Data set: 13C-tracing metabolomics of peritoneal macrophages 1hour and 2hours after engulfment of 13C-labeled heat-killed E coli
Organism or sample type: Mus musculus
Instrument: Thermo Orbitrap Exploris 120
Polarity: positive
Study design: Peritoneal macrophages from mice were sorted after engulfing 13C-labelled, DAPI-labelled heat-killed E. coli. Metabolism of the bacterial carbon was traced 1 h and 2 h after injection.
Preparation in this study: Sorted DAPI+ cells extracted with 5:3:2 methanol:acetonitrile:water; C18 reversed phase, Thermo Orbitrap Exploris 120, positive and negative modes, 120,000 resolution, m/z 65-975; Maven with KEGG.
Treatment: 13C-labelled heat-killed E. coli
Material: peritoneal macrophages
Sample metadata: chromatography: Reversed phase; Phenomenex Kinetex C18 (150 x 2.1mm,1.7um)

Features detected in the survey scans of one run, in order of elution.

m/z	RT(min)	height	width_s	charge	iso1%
128.951	0.47	1.9e5	26	-	-
112.520	0.48	5.0e4	5	-	-
159.969	0.48	3.6e5	4	-	-
131.974	0.48	1.9e5	2	-	-
91.505	0.48	1.6e5	10	-	-
101.012	0.49	4.7e4	2	-	-
186.956	0.50	8.1e5	3	-	-
276.897	0.50	4.9e4	24	-	-
156.966	0.51	1.5e5	25	-	-
236.939	0.51	7.7e4	24	-	-
146.961	0.51	6.0e4	24	-	-
182.985	0.51	7.8e5	4	-	-
176.972	0.51	5.7e5	19	1	4
159.969	0.51	3.5e5	1	-	-
148.977	0.51	2.6e5	26	-	-
77.999	0.51	1.6e5	4	-	-
199.988	0.52	3.1e5	26	-	-
159.962	0.52	5.6e4	22	-	-
159.969	0.53	3.3e5	2	-	-
201.008	0.53	3.2e5	25	1	7
171.993	0.53	3.6e5	5	1	4
146.165	0.53	7.9e4	2	-	-
74.032	0.54	1.9e5	1	-	-
207.446	0.54	1.0e5	2	-	-
79.518	0.54	4.2e4	2	-	-
91.028	0.54	8.7e5	1	-	-
167.013	0.54	8.5e5	1	-	-
128.019	0.54	6.5e5	1	-	-
238.153	0.54	7.5e4	2	-	-
138.108	0.54	5.6e4	2	-	-
310.666	0.54	5.4e4	2	-	-
188.111	0.54	5.2e4	2	-	-
260.148	0.54	4.6e4	2	-	-
129.594	0.54	4.5e4	2	-	-
173.626	0.54	4.4e4	3	-	-
168.444	0.54	4.0e4	1	-	-
110.009	0.55	9.0e5	1	1	12
95.044	0.55	8.4e5	1	-	-
111.550	0.55	5.0e5	2	-	-
103.561	0.55	3.2e5	2	-	-
172.116	0.55	9.9e4	2	-	-
103.552	0.55	7.5e4	2	-	-
96.553	0.55	7.4e4	2	-	-
95.546	0.55	6.7e4	2	-	-
103.055	0.55	6.4e4	2	-	-
97.534	0.55	5.7e4	2	-	-
271.916	0.55	5.6e4	2	-	-
255.939	0.55	5.4e4	2	-	-
142.590	0.55	4.9e4	2	-	-
202.635	0.55	4.7e4	2	-	-
112.520	0.55	4.3e4	2	-	-
102.553	0.55	7.0e5	2	-	-
74.531	0.55	7.0e5	2	-	-
94.546	0.55	7.0e5	2	-	-
110.542	0.55	6.6e5	2	-	-
94.547	0.55	5.0e5	2	-	-
92.522	0.55	4.6e5	2	-	-
111.039	0.55	4.3e5	2	-	-
152.036	0.55	4.1e5	2	1	10
239.967	0.55	3.8e5	2	1	13
102.536	0.55	3.4e5	2	-	-
169.046	0.55	3.2e5	2	-	-
84.960	0.55	3.2e5	2	-	-
235.000	0.55	2.6e5	2	-	-
99.034	0.55	2.4e5	2	-	-
257.977	0.55	2.4e5	2	1	15
74.033	0.55	2.4e5	1	-	-
146.030	0.55	1.9e5	2	-	-
70.514	0.55	1.8e5	1	-	-
72.028	0.55	1.7e5	2	-	-
265.016	0.55	1.6e5	2	-	-
90.028	0.55	1.5e5	2	-	-
71.529	0.55	1.5e5	1	-	-
91.524	0.55	1.3e5	2	-	-
250.961	0.55	1.2e5	2	-	-
79.520	0.55	1.1e5	2	-	-
100.042	0.55	1.1e5	1	-	-
162.007	0.55	1.0e5	2	-	-
257.671	0.55	9.4e4	2	-	-
103.051	0.55	9.1e4	2	-	-
216.951	0.55	8.8e4	2	-	-
82.019	0.55	7.6e4	2	-	-
253.011	0.55	7.5e4	2	-	-
333.003	0.55	7.3e4	1	-	-
273.174	0.55	6.9e4	2	-	-
168.051	0.55	6.8e4	2	-	-
325.965	0.55	6.6e4	2	-	-
265.903	0.55	6.4e4	2	-	-
127.003	0.55	6.1e4	1	-	-
234.961	0.55	6.0e4	1	-	-
101.012	0.55	6.0e4	2	-	-
177.448	0.55	5.9e4	1	-	-
280.993	0.55	5.4e4	1	-	-
170.066	0.55	4.9e4	1	-	-
114.972	0.55	4.7e4	2	-	-
273.955	0.55	4.5e4	2	-	-
104.559	0.55	4.4e4	2	-	-
102.970	0.55	4.2e4	2	-	-
118.035	0.55	3.9e4	1	-	-
88.023	0.56	7.5e5	2	-	-
91.543	0.56	5.5e5	2	-	-
74.032	0.56	5.5e5	2	-	-
82.022	0.56	4.4e5	2	-	-
310.170	0.56	3.7e5	2	3	42
97.992	0.56	3.3e5	2	-	-
113.084	0.56	3.0e5	4	-	-
242.000	0.56	2.8e5	2	1	25
100.025	0.56	2.3e5	2	-	-
82.014	0.56	1.8e5	2	-	-
255.944	0.56	1.7e5	2	-	-
129.020	0.56	1.7e5	2	-	-
244.947	0.56	1.4e5	2	-	-
405.122	0.56	1.4e5	1	-	-
185.023	0.56	1.3e5	2	-	-
104.030	0.56	1.3e5	2	-	-
104.542	0.56	1.3e5	2	-	-
139.018	0.56	1.2e5	2	-	-
232.928	0.56	1.1e5	2	-	-
129.979	0.56	9.2e4	2	-	-
136.008	0.56	9.2e4	2	-	-
222.152	0.56	9.0e4	2	-	-
225.912	0.56	8.1e4	2	-	-
72.009	0.56	7.9e4	2	-	-
214.918	0.56	7.9e4	2	-	-
156.593	0.56	7.7e4	2	-	-
211.984	0.56	7.6e4	2	-	-
243.922	0.56	7.6e4	2	-	-
393.079	0.56	7.5e4	1	-	-
111.043	0.56	7.2e4	2	-	-
89.545	0.56	7.0e4	2	-	-
260.924	0.56	6.9e4	2	-	-
92.043	0.56	6.7e4	1	-	-
92.541	0.56	6.7e4	1	-	-
266.938	0.56	6.7e4	2	-	-
76.039	0.56	6.6e4	2	-	-
230.150	0.56	6.3e4	2	-	-
348.981	0.56	5.9e4	2	-	-
227.945	0.56	5.7e4	2	-	-
171.006	0.56	5.6e4	1	-	-
101.528	0.56	4.5e4	2	-	-
122.547	0.56	4.4e4	2	-	-
237.908	0.56	4.4e4	2	-	-
109.579	0.56	2.2e5	1	-	-
141.051	0.56	1.7e5	2	-	-
100.033	0.56	1.7e5	2	-	-
117.576	0.56	1.6e5	2	-	-
66.068	0.56	1.6e5	2	-	-
114.103	0.56	1.2e5	2	-	-
180.062	0.56	9.2e4	1	-	-
80.049	0.56	8.9e4	2	-	-
69.045	0.56	8.7e4	1	-	-
196.039	0.56	8.5e4	2	-	-
211.616	0.56	8.5e4	1	-	-
119.547	0.56	7.5e4	2	-	-
129.576	0.56	7.4e4	1	-	-
81.014	0.56	7.0e4	2	-	-
147.516	0.56	5.3e4	2	-	-
116.002	0.56	4.6e4	1	-	-
247.893	0.56	4.5e4	2	-	-
171.043	0.56	4.5e4	1	-	-
175.119	0.57	4.5e5	1	-	-
218.150	0.57	2.9e5	1	-	-
130.086	0.57	2.1e5	1	-	-
214.012	0.57	1.6e5	2	-	-
326.089	0.57	1.4e5	1	-	-
329.085	0.57	1.3e5	1	-	-
234.145	0.57	1.3e5	2	-	-
279.086	0.57	1.2e5	2	-	-
323.091	0.57	1.1e5	2	-	-
248.160	0.57	9.9e4	2	-	-
124.584	0.57	8.5e4	1	-	-
216.008	0.57	6.6e4	2	-	-
123.582	0.57	6.3e4	1	-	-
115.579	0.57	6.3e4	2	-	-
261.156	0.57	5.7e4	1	-	-
131.579	0.57	5.4e4	1	-	-
120.555	0.57	5.4e4	2	-	-
156.077	0.57	2.0e5	3	-	-
272.944	0.57	8.1e5	1	-	-
356.909	0.57	7.9e5	1	-	-
340.932	0.57	5.1e5	1	-	-
408.919	0.57	5.0e5	1	1	15
204.957	0.57	4.2e5	1	-	-
152.947	0.57	3.4e5	1	-	-
253.910	0.57	1.8e5	1	-	-
225.915	0.57	1.2e5	1	-	-
274.942	0.57	1.0e5	2	-	-
440.870	0.57	1.0e5	1	-	-
306.895	0.57	9.0e4	1	-	-
342.929	0.57	7.3e4	1	-	-
193.974	0.57	6.9e4	2	-	-
424.897	0.58	6.6e5	1	-	-
492.884	0.58	4.8e5	1	-	-
560.872	0.58	3.8e5	1	-	-
628.859	0.58	3.8e5	1	-	-
476.907	0.58	3.5e5	1	-	-
544.894	0.58	3.2e5	1	-	-
696.847	0.58	3.2e5	1	-	-
612.882	0.58	2.6e5	1	-	-
764.834	0.58	2.5e5	1	-	-
